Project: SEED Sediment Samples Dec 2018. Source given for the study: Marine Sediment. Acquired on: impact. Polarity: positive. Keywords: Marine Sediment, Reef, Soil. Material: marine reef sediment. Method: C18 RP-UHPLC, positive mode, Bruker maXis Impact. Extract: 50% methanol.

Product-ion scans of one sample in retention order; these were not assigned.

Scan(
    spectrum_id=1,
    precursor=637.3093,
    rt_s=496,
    mz_values=[147.1169,239.0489,295.1084,337.0249,393.0880,394.0910,469.1208,525.1831,526.1849,581.2468,582.2476,583.2520,635.3781,637.3087],
    intensity_values=[7.3,3.7,3.0,30.3,38.7,6.5,9.0,42.1,9.8,100.0,34.0,5.4,4.1,29.7]
)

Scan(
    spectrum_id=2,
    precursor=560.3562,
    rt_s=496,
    mz_values=[121.1040,133.0854,309.2809,310.2881,311.2941,560.3552],
    intensity_values=[1.1,1.3,13.2,3.8,1.7,100.0]
)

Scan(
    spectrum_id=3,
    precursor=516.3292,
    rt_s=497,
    mz_values=[81.0698,89.0586,133.0869,309.2798,310.2824,311.2834,516.3290],
    intensity_values=[0.7,1.1,0.9,14.5,3.5,0.6,100.0]
)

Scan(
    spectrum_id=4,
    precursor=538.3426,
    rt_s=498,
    mz_values=[89.0596,95.0873,97.1016,133.0863,213.0075,256.2673,282.2787,283.2639,284.2935,309.2806,310.2834,311.2969,535.3336,538.3425],
    intensity_values=[1.8,2.4,1.7,1.4,1.3,2.8,2.5,1.2,3.6,16.2,6.0,3.7,1.4,100.0]
)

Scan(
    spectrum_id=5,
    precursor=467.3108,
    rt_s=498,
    mz_values=[80.9494,81.0702,133.0847,233.0663,309.2814,377.2195,467.3099],
    intensity_values=[6.4,5.8,5.5,5.5,26.0,7.2,100.0]
)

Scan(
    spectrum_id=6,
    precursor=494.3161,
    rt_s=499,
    mz_values=[69.0705,89.0607,90.0629,95.0877,133.0834,247.2482,283.2627,309.2815,310.2798,481.2556,494.3160],
    intensity_values=[0.5,0.9,0.6,0.7,0.6,0.8,0.5,7.6,1.2,0.5,100.0]
)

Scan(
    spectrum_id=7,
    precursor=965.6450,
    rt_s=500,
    mz_values=[133.0867,177.1129,309.2783,310.2818,675.4628,961.6879,965.6437],
    intensity_values=[0.5,0.7,3.3,2.3,0.7,0.6,100.0]
)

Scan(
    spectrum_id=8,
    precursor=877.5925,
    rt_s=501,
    mz_values=[309.2797,310.2832,877.5924],
    intensity_values=[1.5,1.2,100.0]
)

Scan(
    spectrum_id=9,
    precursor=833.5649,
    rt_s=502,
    mz_values=[309.2806,310.2828,833.5651],
    intensity_values=[1.0,0.9,100.0]
)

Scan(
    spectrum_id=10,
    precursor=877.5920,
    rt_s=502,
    mz_values=[309.2796,310.2828,877.5917],
    intensity_values=[1.5,1.6,100.0]
)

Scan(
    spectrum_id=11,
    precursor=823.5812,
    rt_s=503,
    mz_values=[89.0604,109.1006,133.0855,177.1126,265.2561,307.2629,309.1881,309.2799,310.2854,335.2944,353.3065,811.5850,821.5250,823.5815],
    intensity_values=[5.4,1.2,11.6,2.9,1.2,1.3,1.0,100.0,8.7,2.7,2.0,1.7,1.2,51.1]
)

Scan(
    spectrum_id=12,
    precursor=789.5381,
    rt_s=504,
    mz_values=[309.2806,310.2837,789.5382],
    intensity_values=[1.2,1.2,100.0]
)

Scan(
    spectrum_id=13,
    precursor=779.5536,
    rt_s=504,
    mz_values=[89.0591,133.0858,177.1125,307.2651,309.2798,310.2843,767.5471,776.5215,779.5533],
    intensity_values=[1.3,2.0,0.9,0.7,28.6,1.7,0.5,0.5,100.0]
)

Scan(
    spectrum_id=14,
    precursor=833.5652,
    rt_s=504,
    mz_values=[89.0591,309.2789,310.2820,831.5367,833.5641],
    intensity_values=[0.6,1.4,1.5,1.2,100.0]
)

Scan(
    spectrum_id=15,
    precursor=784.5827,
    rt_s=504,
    mz_values=[89.0596,133.0862,177.1121,307.2659,309.2801,310.2830,311.2853,353.3079,767.5564,768.5697,780.5542,781.5595,782.5602,784.5806],
    intensity_values=[4.8,9.4,3.3,1.5,100.0,22.4,3.0,2.2,2.9,1.4,4.5,10.2,3.1,4.1]
)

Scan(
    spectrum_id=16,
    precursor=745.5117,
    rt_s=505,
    mz_values=[309.2804,310.2840,745.5117],
    intensity_values=[0.6,0.8,100.0]
)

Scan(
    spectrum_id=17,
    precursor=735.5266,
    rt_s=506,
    mz_values=[309.2798,735.5267],
    intensity_values=[5.8,100.0]
)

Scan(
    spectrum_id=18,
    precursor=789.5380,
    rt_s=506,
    mz_values=[307.2655,308.2723,354.0799,401.2970,507.2824,701.4818,735.5195,736.5261,768.8118,769.1670,769.4986,787.5001,787.9960,789.5374],
    intensity_values=[0.7,1.3,0.8,2.7,1.3,0.7,3.0,0.9,0.9,0.8,0.8,2.3,1.1,100.0]
)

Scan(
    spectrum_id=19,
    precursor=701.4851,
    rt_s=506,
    mz_values=[310.2844,701.4849],
    intensity_values=[0.6,100.0]
)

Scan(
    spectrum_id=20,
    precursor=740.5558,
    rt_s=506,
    mz_values=[89.0609,133.0858,177.1109,291.2769,307.2664,309.2800,310.2835,311.2940,353.3090,401.3005,723.5272,736.5336,737.5338,738.5345],
    intensity_values=[2.5,5.9,2.5,1.4,1.7,100.0,19.8,2.4,1.3,2.2,3.1,10.6,56.2,13.8]
)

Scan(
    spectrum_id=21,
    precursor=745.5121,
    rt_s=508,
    mz_values=[307.2635,691.4999,725.4548,742.4684,743.4835,743.9670,745.5128],
    intensity_values=[8.0,11.7,2.5,3.0,9.5,4.3,100.0]
)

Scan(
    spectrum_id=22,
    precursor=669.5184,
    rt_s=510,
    mz_values=[103.0755,307.2602,613.4350,666.4550,667.4431],
    intensity_values=[7.8,7.3,14.5,4.5,100.0]
)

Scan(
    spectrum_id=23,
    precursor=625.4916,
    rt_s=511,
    mz_values=[289.9435,331.9573,393.9723,413.9789,415.9734,455.9895,475.9964,477.9908,540.0097,541.0132,558.0181,622.0323,623.0342,623.4170],
    intensity_values=[1.1,1.9,3.1,2.2,1.9,3.1,3.2,5.7,13.8,3.1,4.7,100.0,29.0,2.8]
)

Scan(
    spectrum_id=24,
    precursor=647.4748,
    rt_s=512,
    mz_values=[90.9779,140.0659,307.2629,309.2800,354.0816,645.4610,645.9305,647.4769],
    intensity_values=[3.1,3.2,3.3,7.2,4.5,5.2,3.0,100.0]
)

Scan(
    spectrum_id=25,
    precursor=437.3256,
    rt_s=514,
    mz_values=[435.3131,437.3249],
    intensity_values=[18.4,100.0]
)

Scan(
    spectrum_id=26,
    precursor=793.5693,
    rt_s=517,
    mz_values=[157.1227,177.1144,227.2012,437.1951,789.5366,790.5430,793.5697],
    intensity_values=[0.9,0.7,1.7,0.7,1.0,1.0,100.0]
)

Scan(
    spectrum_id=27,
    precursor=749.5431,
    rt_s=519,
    mz_values=[227.2020,749.5422],
    intensity_values=[0.9,100.0]
)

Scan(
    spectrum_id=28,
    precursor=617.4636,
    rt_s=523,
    mz_values=[289.9468,290.9284,311.9482,331.9560,351.9592,393.9738,413.9794,415.9741,455.9910,475.9960,477.9921,540.0090,558.0193,617.4631],
    intensity_values=[0.9,1.0,0.8,2.2,1.2,3.5,2.3,2.1,2.8,4.3,5.5,15.8,5.4,100.0]
)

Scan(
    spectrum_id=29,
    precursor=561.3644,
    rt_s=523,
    mz_values=[133.0882,144.0769,311.2961,312.3022,559.1322,559.4182,561.3628],
    intensity_values=[1.7,2.1,12.5,2.3,3.5,1.0,100.0]
)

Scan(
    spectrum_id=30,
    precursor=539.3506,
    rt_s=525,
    mz_values=[73.0469,256.2657,282.2806,283.2626,284.2943,299.3080,311.2970,312.2998,355.0685,539.3503],
    intensity_values=[1.4,3.8,2.2,4.0,1.5,2.7,14.0,3.6,1.4,100.0]
)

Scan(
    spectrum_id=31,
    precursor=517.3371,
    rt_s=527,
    mz_values=[311.2930,312.2954,515.4012,517.3376],
    intensity_values=[16.0,5.1,4.1,100.0]
)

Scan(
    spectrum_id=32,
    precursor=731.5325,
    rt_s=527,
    mz_values=[307.2632,728.5040,728.9821,729.4946,731.5327],
    intensity_values=[7.3,12.1,5.2,6.2,100.0]
)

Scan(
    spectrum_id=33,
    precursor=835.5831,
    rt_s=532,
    mz_values=[311.2964,312.2977,833.5704,835.5821],
    intensity_values=[0.9,0.9,1.7,100.0]
)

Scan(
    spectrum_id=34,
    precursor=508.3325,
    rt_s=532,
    mz_values=[89.0592,97.1009,133.0833,256.2649,311.2914,337.3112,508.3312],
    intensity_values=[2.8,3.4,6.2,7.2,2.9,5.1,100.0]
)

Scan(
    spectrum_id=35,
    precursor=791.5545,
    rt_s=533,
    mz_values=[311.2935,312.3044,789.5378,791.5544],
    intensity_values=[0.7,0.6,9.4,100.0]
)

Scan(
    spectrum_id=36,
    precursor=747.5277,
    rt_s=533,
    mz_values=[747.5281],
    intensity_values=[100.0]
)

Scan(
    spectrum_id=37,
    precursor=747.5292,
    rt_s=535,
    mz_values=[307.2662,311.2941,745.5133,747.5286],
    intensity_values=[0.9,0.9,13.9,100.0]
)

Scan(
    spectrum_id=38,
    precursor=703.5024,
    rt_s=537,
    mz_values=[227.2079,701.4852,703.5017],
    intensity_values=[2.4,11.3,100.0]
)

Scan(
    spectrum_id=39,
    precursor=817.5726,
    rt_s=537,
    mz_values=[133.0868,338.3178,817.5724],
    intensity_values=[0.6,0.8,100.0]
)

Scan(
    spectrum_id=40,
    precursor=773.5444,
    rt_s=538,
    mz_values=[307.2649,771.5262,773.5457],
    intensity_values=[0.6,0.6,100.0]
)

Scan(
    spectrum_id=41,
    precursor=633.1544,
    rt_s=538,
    mz_values=[223.0633,225.0641,268.0029,283.0511,299.0648,300.0633,301.0573,355.0717,356.0730,357.0715,358.0707,373.1028,631.4811,633.1546],
    intensity_values=[8.6,4.2,2.5,2.5,2.8,2.5,3.3,6.2,5.9,11.9,3.5,2.8,4.1,100.0]
)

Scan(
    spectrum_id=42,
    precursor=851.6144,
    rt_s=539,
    mz_values=[284.8171,807.9995,849.0600,851.6140],
    intensity_values=[0.7,0.7,0.8,100.0]
)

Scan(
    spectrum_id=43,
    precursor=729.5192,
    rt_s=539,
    mz_values=[307.2679,727.5023,729.5178],
    intensity_values=[1.0,0.6,100.0]
)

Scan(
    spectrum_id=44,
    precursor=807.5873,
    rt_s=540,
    mz_values=[807.5870],
    intensity_values=[100.0]
)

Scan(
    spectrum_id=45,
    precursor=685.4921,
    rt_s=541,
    mz_values=[141.0719,227.1996,307.2649,683.4669,685.4925],
    intensity_values=[0.5,0.5,1.6,0.9,100.0]
)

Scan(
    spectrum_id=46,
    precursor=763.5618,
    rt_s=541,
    mz_values=[763.5607],
    intensity_values=[100.0]
)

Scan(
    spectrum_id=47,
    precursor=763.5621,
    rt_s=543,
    mz_values=[763.5614],
    intensity_values=[100.0]
)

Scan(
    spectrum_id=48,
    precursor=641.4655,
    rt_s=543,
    mz_values=[140.0689,184.8904,284.8120,641.4644],
    intensity_values=[3.1,2.7,6.2,100.0]
)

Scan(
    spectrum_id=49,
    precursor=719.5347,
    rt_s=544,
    mz_values=[719.5344],
    intensity_values=[100.0]
)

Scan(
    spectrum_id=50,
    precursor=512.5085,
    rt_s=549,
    mz_values=[88.0747,102.0920,162.9105,256.2654,257.2702,274.2724,283.2664,284.2691,311.2968,510.3522,510.8530,512.5079],
    intensity_values=[3.8,3.5,4.0,100.0,21.0,9.2,91.7,23.5,3.8,24.0,9.6,95.1]
)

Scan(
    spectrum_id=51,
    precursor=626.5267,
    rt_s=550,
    mz_values=[351.9621,393.9733,415.9794,456.9883,477.0051,478.9939,540.0091,541.0168,542.0184,559.0234,622.0390,623.0378,624.0388,626.5208],
    intensity_values=[2.5,2.3,2.1,2.6,3.1,5.9,3.3,13.8,3.2,5.8,2.8,100.0,29.9,2.5]
)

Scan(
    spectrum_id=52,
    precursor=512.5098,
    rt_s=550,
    mz_values=[88.0767,102.0918,228.2362,256.2650,257.2711,258.2692,274.2774,275.2863,283.2658,284.2698,311.2962,393.3012,512.5081],
    intensity_values=[3.8,2.5,4.6,100.0,19.8,3.1,8.5,2.8,86.4,22.3,2.3,4.0,81.7]
)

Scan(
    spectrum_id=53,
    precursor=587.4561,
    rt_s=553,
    mz_values=[140.0744,184.8904,227.2007,558.0196,587.4549],
    intensity_values=[2.0,1.9,1.8,2.7,100.0]
)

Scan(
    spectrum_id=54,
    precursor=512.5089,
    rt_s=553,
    mz_values=[88.0748,102.0922,142.9382,198.1849,228.2348,229.2378,256.2662,257.2675,258.2773,274.2777,283.2651,284.2709,311.2951,512.5085],
    intensity_values=[2.4,3.1,3.2,2.7,4.7,2.0,97.1,19.5,2.0,8.8,100.0,18.6,4.2,86.3]
)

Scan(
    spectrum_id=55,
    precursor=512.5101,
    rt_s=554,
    mz_values=[88.0748,102.0904,184.8891,228.2334,256.2654,257.2694,274.2778,275.2862,283.2659,284.2684,285.2731,311.2964,312.3000,512.5084],
    intensity_values=[2.4,2.3,3.3,11.1,100.0,15.9,7.7,3.5,81.5,21.4,2.4,8.6,3.0,74.5]
)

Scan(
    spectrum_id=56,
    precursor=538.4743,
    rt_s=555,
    mz_values=[184.8890,256.2649,257.2657,281.3000,282.2805,283.2731,284.2949,284.8167,285.0069,299.3055,311.2963,355.0742],
    intensity_values=[19.2,81.2,16.9,21.0,100.0,25.0,35.5,22.1,16.8,21.0,76.6,33.0]
)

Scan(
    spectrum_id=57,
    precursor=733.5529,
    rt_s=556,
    mz_values=[140.0723,227.2004,228.2031,307.2711,730.5020,730.9832,733.5530],
    intensity_values=[0.7,3.4,0.7,0.9,1.9,1.3,100.0]
)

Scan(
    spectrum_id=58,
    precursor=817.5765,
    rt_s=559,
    mz_values=[80.9457,184.0808,190.9015,199.1688,200.1763,227.1984,228.2095,284.8179,817.5753],
    intensity_values=[0.8,0.8,1.3,0.8,1.8,2.3,0.8,1.7,100.0]
)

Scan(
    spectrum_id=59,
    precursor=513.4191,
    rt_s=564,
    mz_values=[80.9489,184.8891,228.2311,256.2653,257.2709,258.2751,274.2759,283.2668,284.2700,311.2971,510.3656,513.4185],
    intensity_values=[1.3,2.0,3.6,32.3,5.6,1.2,2.1,23.1,6.4,2.3,1.3,100.0]
)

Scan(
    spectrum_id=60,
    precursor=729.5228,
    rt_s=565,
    mz_values=[190.9025,253.1070,284.8180,307.2652,342.7773,344.7729,632.4242,685.4432,686.4485,729.5223],
    intensity_values=[0.9,0.8,1.0,1.2,0.9,0.8,1.4,3.6,2.7,100.0]
)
